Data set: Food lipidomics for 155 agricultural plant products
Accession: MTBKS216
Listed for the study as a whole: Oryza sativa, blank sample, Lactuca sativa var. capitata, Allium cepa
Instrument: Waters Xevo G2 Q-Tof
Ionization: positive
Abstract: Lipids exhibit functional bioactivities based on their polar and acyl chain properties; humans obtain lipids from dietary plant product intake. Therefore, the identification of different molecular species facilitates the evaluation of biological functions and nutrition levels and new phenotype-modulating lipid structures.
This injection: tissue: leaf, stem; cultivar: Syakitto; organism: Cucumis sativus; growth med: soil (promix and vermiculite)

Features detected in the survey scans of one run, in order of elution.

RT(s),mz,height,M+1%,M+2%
154,147.933,9.2e2,-,-
154,581.397,9.1e2,-,-
154,582.408,7.1e2,-,-
154,690.509,5.7e2,-,-
154,712.497,4.5e2,-,-
154,600.512,3.6e2,-,-
156,1078.878,1.1e3,-,-
156,602.336,9.3e2,-,-
156,636.409,7.0e2,-,-
156,282.276,6.9e2,-,-
156,802.526,4.5e2,-,-
156,128.106,3.8e2,-,-
157,636.419,1.1e3,-,-
157,829.511,8.5e2,-,-
157,828.566,4.6e2,-,-
158,419.280,1.3e3,-,-
158,169.135,7.8e2,-,-
158,410.271,5.6e2,-,-
159,778.503,1.7e3,-,-
159,568.422,1.3e3,-,-
162,688.490,5.5e2,-,-
162,659.476,4.3e2,-,-
162,375.260,3.5e2,-,-
163,492.357,1.0e3,-,-
163,149.024,6.3e2,-,-
163,733.457,1.3e3,69,-
163,175.146,7.2e2,-,-
163,299.202,6.8e2,-,-
163,301.216,6.8e2,-,-
163,750.496,6.0e2,-,-
163,611.458,5.9e2,-,-
163,391.287,4.7e2,-,-
164,991.562,8.7e2,83,-
164,968.603,8.5e2,59,-
164,566.415,7.9e2,-,-
166,328.325,8.3e2,-,-
166,149.018,4.2e2,-,-
166,170.131,7.3e2,-,-
166,950.539,5.4e2,-,-
166,328.319,4.2e2,-,-
